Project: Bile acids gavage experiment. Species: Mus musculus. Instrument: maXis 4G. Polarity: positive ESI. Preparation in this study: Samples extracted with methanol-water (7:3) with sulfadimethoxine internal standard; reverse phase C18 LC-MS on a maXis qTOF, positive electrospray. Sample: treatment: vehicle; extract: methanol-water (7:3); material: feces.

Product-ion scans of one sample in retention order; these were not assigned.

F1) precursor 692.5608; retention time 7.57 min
strong (>30%): 279.231 297.241
medium (5-30%): 95.086 161.136 184.072 261.222 262.233 279.198 280.235 298.247 311.256 329.272
weak (<5%): 147.069 195.121 209.155 549.485

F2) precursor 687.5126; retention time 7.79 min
strong (>30%): 333.237
medium (5-30%): 334.242 377.264 378.269

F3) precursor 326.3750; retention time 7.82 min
strong (>30%): 186.221 326.376
medium (5-30%): 184.205 187.223

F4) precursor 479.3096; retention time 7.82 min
strong (>30%): 479.310
medium (5-30%): 127.038 187.033 327.190 395.253 396.253
weak (<5%): 129.075 135.114 137.094 149.096 153.096 161.131 165.097 185.139 193.189 231.173 244.099 276.165 279.174 291.230 357.272 397.236

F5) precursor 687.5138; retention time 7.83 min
strong (>30%): 333.239
medium (5-30%): 334.242 335.254 377.263
weak (<5%): 191.130 277.217

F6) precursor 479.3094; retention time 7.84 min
strong (>30%): 479.312
medium (5-30%): 96.089 105.069 121.101 132.088 133.099 137.058 154.138 159.115 161.133 165.090 175.117 187.034 188.036 189.167 193.088 303.226 306.285 315.224 327.193 395.242 462.306

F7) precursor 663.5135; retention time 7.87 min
strong (>30%): 377.263
medium (5-30%): 309.238 378.265
weak (<5%): 310.248

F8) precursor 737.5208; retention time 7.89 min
strong (>30%): 184.074 263.236 337.272 377.261 378.266 379.271 380.270 411.199
medium (5-30%): 133.089 165.162 209.081 245.225 314.995 315.088 338.281 383.210 383.241 384.244 384.747 385.190 412.215 413.200

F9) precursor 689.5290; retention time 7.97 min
strong (>30%): 377.264
medium (5-30%): 111.084 184.073 209.077 335.142 335.255 336.257 375.287 377.175 378.271 379.267 549.485 550.480
weak (<5%): 123.124 190.006 191.132 193.131 215.087 219.211 331.222 337.165 509.298

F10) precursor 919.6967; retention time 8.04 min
strong (>30%): 470.337 471.341 472.344
medium (5-30%): 89.059 189.146 209.080 277.214 291.167 331.228 471.208 471.271 473.352
weak (<5%): 133.084 160.102 191.125 198.976 214.139 228.099 342.300 350.246 473.080 517.371

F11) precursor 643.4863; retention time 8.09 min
strong (>30%): 331.225 332.227 335.253
medium (5-30%): 86.100 139.081 199.097 209.084 218.121 263.231 283.175 331.118 333.234 336.251
weak (<5%): 103.075 137.131 155.105 165.098 204.168 263.134 326.991 418.798 543.247

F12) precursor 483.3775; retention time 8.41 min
strong (>30%): 483.377
medium (5-30%): 453.368 481.334
weak (<5%): 89.061 116.031 123.038 126.025 137.138 163.080 165.091 177.090 194.127 279.123 339.291 397.263 453.198 454.340 454.370

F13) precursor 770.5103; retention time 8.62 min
strong (>30%): 184.072
medium (5-30%): 89.061 133.084 147.098 164.011 191.122 205.144 209.079 385.268 627.549 628.529 629.569 728.466
weak (<5%): 131.104 177.106 267.223 295.687 390.279 431.200 770.520

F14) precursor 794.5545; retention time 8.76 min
strong (>30%): 184.072
medium (5-30%): 89.052 103.075 133.083 159.141 164.992 173.098 177.118 195.006 217.182 221.117 225.218 249.166 279.085 335.138 399.188 409.724 452.227 461.287 607.461 666.486 713.424

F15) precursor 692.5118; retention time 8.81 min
strong (>30%): 184.067
medium (5-30%): 90.067 103.071 127.049 134.091 175.037 177.110 185.075 187.113 191.106 197.070 205.131 240.079 281.203 329.152 357.238 549.470 550.474 689.447
weak (<5%): 101.058 219.148 321.879

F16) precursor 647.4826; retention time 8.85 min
strong (>30%): 337.233
medium (5-30%): 99.045 333.239 337.177 338.233 647.482
weak (<5%): 133.085 191.126

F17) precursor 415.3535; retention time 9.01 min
strong (>30%): 151.074 191.104
medium (5-30%): 165.090 177.090 205.118

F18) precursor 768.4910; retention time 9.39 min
strong (>30%): 164.009 184.073 768.490
medium (5-30%): 83.089 89.062 103.080 123.117 131.080 133.086 167.979 185.077 191.128 203.174 341.313 597.409 625.520 626.523 627.533 629.545 723.507 729.480 766.562

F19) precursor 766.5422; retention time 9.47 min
strong (>30%): 184.067
medium (5-30%): 103.080 120.971 133.085 134.082 147.094 161.118 163.997 176.994 177.102 185.069 186.078 189.133 190.122 191.122 205.147 235.154 271.132 430.835 625.517 627.507 628.512

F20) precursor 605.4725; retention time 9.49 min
strong (>30%): 307.224 321.238 605.473
medium (5-30%): 179.109 200.948 308.225 322.242 336.931
weak (<5%): 103.038 135.002 151.150 157.120 163.113 195.090 203.146 213.121 307.166 323.246 327.172 381.070 381.902 562.245

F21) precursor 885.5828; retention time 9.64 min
strong (>30%): 495.311 496.318
medium (5-30%): 89.060 103.078 104.082 133.087 147.100 177.106 181.083 191.133 192.123 195.132 197.078 233.185 293.181 345.183 361.305 385.272 409.244 497.331 568.394 605.307

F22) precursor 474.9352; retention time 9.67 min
strong (>30%): 135.001 347.178 403.237
medium (5-30%): 123.079 136.007 202.989 209.121 235.012 250.885 291.112 292.112 348.181 361.193 404.239 417.254 459.294 460.295 473.390
weak (<5%): 163.086 179.024 214.948 246.032

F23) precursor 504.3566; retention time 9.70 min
strong (>30%): 235.050 291.112 347.172 403.231
medium (5-30%): 131.008 134.997 149.028 157.088 162.048 175.029 213.146 223.093 236.057 291.060 292.119 319.126 320.096 348.174 365.213 375.165 376.162 404.238

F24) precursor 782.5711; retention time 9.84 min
strong (>30%): 184.073
medium (5-30%): 86.094 117.094 146.982 175.131 177.116 185.074 215.161 233.177 323.177 331.226 367.262 447.291 505.302 621.421 679.463 780.556 782.560
weak (<5%): 133.089 313.195 349.264 721.477

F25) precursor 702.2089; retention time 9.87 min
strong (>30%): 184.074 223.062 299.068 355.073 356.076 359.028 373.082
medium (5-30%): 133.088 147.104 225.036 226.953 285.010 297.079 300.067 301.058 311.260 357.068 360.023 371.100 372.105 415.037 429.083

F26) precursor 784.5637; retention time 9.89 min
strong (>30%): 184.072
medium (5-30%): 87.046 103.077 117.088 133.083 147.104 158.127 161.115 175.131 177.116 181.084 185.074 191.127 204.154 233.174 234.179 273.184 505.332 621.441 780.555 781.561 782.563

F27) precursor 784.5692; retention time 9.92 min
strong (>30%): 184.073 784.576
medium (5-30%): 89.061 117.089 133.086 147.101 157.122 159.137 161.115 165.099 175.131 177.113 185.077 187.130 191.126 192.130 233.173 249.166 359.031 722.486 781.548 782.556

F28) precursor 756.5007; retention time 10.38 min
strong (>30%): 184.073
medium (5-30%): 118.096 132.982 147.104 157.091 161.116 176.131 216.133 216.922 249.175 254.108 270.981 275.145 299.101 351.167 403.215 433.264 505.453 519.227 558.888 614.522 690.637

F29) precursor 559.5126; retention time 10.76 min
strong (>30%): 559.511
medium (5-30%): 90.971 101.057 102.128 123.042 131.073 135.002 158.968 173.018 175.043 179.108 195.980 216.919 218.920 220.045 226.952 267.127 269.077 272.101 425.210 449.241 557.480

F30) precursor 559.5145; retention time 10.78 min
strong (>30%): 559.512
medium (5-30%): 90.979 123.037 158.964 173.073 174.997 199.000 211.094 295.113 352.911 425.206 557.478
weak (<5%): 153.087 237.118 284.987 468.293

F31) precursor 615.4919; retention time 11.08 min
strong (>30%): 615.496
medium (5-30%): 80.948 89.066 100.110 121.068 123.041 135.007 180.110 181.083 193.080 211.087 235.126 237.149 252.138 279.082 326.132 327.025 355.131 544.488 545.492 613.480 613.526

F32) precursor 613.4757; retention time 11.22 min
strong (>30%): 613.481
medium (5-30%): 90.979 135.003 137.060 176.068 223.096 251.123 270.975 283.262 295.155 305.137 310.316 468.250
weak (<5%): 237.116 243.129 267.084 271.051 271.123 282.275 291.166 294.955 299.132

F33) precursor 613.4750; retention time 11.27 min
strong (>30%): 613.482
medium (5-30%): 283.264
weak (<5%): 103.058 135.005 149.130 152.154 162.997 163.111 176.068 237.112 270.981 282.281 295.153 311.163 311.296 313.174 321.131 333.243 339.278 343.105 347.289 378.219

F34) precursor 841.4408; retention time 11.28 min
strong (>30%): 226.954
medium (5-30%): 85.101 90.977 111.124 137.032 137.052 158.965 177.091 195.114 209.077 271.115 381.190
weak (<5%): 159.970 177.121 221.134 222.004 280.988 307.255 335.038 341.246

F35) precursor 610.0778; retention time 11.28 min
strong (>30%): 122.113 147.116 181.087 189.047 263.234 270.979 279.232 313.199 341.007
medium (5-30%): 121.063 181.121 193.089 209.091 245.205 246.226 256.171 323.100 336.195 369.133 411.186 451.237 608.432

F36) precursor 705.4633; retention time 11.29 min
strong (>30%): 637.484 638.482
medium (5-30%): 90.977 158.960 184.075 195.070 200.946 226.951 238.107 249.108 273.095 295.157 337.267 361.164 365.192 381.185 495.280 501.369 551.335 639.474 639.508 663.439

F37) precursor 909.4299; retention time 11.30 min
strong (>30%): 226.952
medium (5-30%): 129.089 137.136 158.964 165.087 181.091 209.081 215.988 227.951 233.158 295.945 296.001 307.221 335.181 637.487 775.203 840.656
weak (<5%): 107.964 298.969

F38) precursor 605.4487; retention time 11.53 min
strong (>30%): 605.453
medium (5-30%): 123.045 149.023 159.042 161.059 163.999 176.070 178.087 193.124 200.952 209.116 214.013 217.095 226.958 402.364 505.205 603.403 603.518

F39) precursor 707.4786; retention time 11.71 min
strong (>30%): 639.494 640.502
medium (5-30%): 131.070 137.058 157.122 178.096 181.087 185.115 226.952 281.136 325.204 365.203 607.376 608.366 641.328 641.514 663.433 664.423
weak (<5%): 130.968 309.223 351.184 395.191

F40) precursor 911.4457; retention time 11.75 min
strong (>30%): 226.952
medium (5-30%): 158.964 294.939 639.487
weak (<5%): 164.924 845.468

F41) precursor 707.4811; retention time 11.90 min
strong (>30%): 639.496 640.500
medium (5-30%): 641.502

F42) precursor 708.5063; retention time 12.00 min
strong (>30%): 495.264 551.324 552.325 607.390 639.499 640.496 663.460 664.464
medium (5-30%): 135.003 151.076 203.032 269.960 290.020 393.214 439.209 496.268 553.332 608.400 639.428 641.535 642.509 665.460

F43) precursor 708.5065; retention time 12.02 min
strong (>30%): 495.271 551.329 607.393 608.395 639.498 640.501 663.459 664.451
medium (5-30%): 439.203 496.266 552.326 553.341 607.328 609.399 641.497 665.460
weak (<5%): 179.068 291.155 497.270

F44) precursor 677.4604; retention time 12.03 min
strong (>30%): 607.396 663.454
medium (5-30%): 117.089 226.958 237.117 270.981 338.120 351.211 372.974 409.180 495.256 543.297 551.311 608.392 631.218 663.354 664.443 664.484 674.563 675.524
weak (<5%): 134.022 306.944

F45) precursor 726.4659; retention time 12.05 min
strong (>30%): 685.437 686.441
medium (5-30%): 687.444

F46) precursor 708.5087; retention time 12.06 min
strong (>30%): 495.266 551.329 552.335 607.392 608.396 663.456 664.461
medium (5-30%): 439.203 496.271 497.271 553.335 609.400 639.502 665.463

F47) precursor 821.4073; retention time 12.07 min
strong (>30%): 685.439 686.443
medium (5-30%): 157.127 214.982 250.990 273.108 343.002 379.178 383.062 413.188 481.149 635.044 686.368 687.454

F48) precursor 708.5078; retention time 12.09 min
strong (>30%): 495.266 551.329 552.331 607.393 608.396 663.455 664.460
medium (5-30%): 439.207 496.271 553.339 609.401 639.499 665.466
weak (<5%): 497.284 640.508

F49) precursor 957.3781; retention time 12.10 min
strong (>30%): 226.952 295.153
medium (5-30%): 123.041 158.962 193.091 237.115 291.122 293.134 293.174 294.937 295.114 295.198 296.155 297.135 297.161 389.254 429.157 447.262 578.005 606.429 685.442 686.439

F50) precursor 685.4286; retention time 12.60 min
strong (>30%): 103.017 131.074 134.998 139.072 163.000 171.103 175.037 181.087 195.099 199.141 226.947 232.064 283.263 385.209 481.240 615.513 616.502 617.498 620.523 683.547 683.619
medium (5-30%): 267.118

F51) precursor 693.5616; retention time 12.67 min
strong (>30%): 107.091 112.958 115.076 135.006 139.074 165.125 191.072 191.125 203.008 207.095 226.957 237.103 249.069 270.975 299.193 311.013 349.201 353.210 354.269 363.284 367.165 415.087

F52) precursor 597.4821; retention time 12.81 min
strong (>30%): 597.491
medium (5-30%): 139.036 181.085 184.890 187.037 226.950 235.131 239.070 249.144 267.092 279.157 280.106 295.146 307.155 309.130 312.326 354.197 375.080 409.222 426.242 460.241 595.305

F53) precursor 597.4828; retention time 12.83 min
strong (>30%): 597.489
medium (5-30%): 167.076 191.027 210.087 239.123 267.127 307.152 368.106 595.373
weak (<5%): 181.081 189.055 211.101 212.097 227.952 249.114 253.070 264.270 303.151

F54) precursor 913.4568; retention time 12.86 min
strong (>30%): 226.951
medium (5-30%): 158.963 253.095 294.947 297.155 641.506
weak (<5%): 227.959 270.976 293.121 359.014 377.263 409.196 543.412 571.509

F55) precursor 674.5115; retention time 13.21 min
strong (>30%): 200.952
medium (5-30%): 97.063 220.211 226.952 311.258 336.927 364.266 404.911 436.869 671.615
weak (<5%): 137.099 268.938

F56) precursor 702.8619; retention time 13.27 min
strong (>30%): 226.950
medium (5-30%): 158.964 184.073 294.937 336.930 362.924
weak (<5%): 200.949

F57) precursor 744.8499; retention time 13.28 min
strong (>30%): 200.951 226.948 336.928
medium (5-30%): 146.977 184.076 268.939 270.977 404.913 446.899 472.897 540.888 582.874 603.530 704.459
weak (<5%): 158.954 226.920 310.928

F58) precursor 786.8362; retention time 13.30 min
strong (>30%): 184.071
medium (5-30%): 158.962 174.957 185.075 200.951 226.947 242.945 378.916 430.914 446.899 514.914 725.524 783.562 784.586
weak (<5%): 159.966 186.082 310.929 514.867 516.884 720.139 729.174

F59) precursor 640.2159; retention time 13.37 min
strong (>30%): 542.252 543.250
medium (5-30%): 158.961 210.932 302.071 316.156 339.846 370.901 540.236 558.236 558.278 559.237 560.258
weak (<5%): 244.970 273.054

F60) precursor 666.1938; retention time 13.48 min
strong (>30%): 622.028
medium (5-30%): 533.180 534.191 549.187 550.185 551.198 623.030
weak (<5%): 161.127 225.167 490.173

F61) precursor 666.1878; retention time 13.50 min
strong (>30%): 622.026
medium (5-30%): 393.954 533.180 551.197 552.197 553.212 623.027
weak (<5%): 134.996 357.839 534.186 540.006 543.251 554.202

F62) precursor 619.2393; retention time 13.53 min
strong (>30%): 148.005 455.983 477.992 540.001
medium (5-30%): 353.953 359.237 377.235 393.968 395.259 396.254 415.970 457.978 465.281 476.000 484.249 502.249 503.267 520.265 521.273 536.265 541.001 558.019

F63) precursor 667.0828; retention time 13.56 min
strong (>30%): 622.029
medium (5-30%): 533.186 551.203 552.200 621.961 623.036
weak (<5%): 516.194 550.194

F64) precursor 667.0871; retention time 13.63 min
strong (>30%): 622.030
medium (5-30%): 551.200 623.031
weak (<5%): 533.179
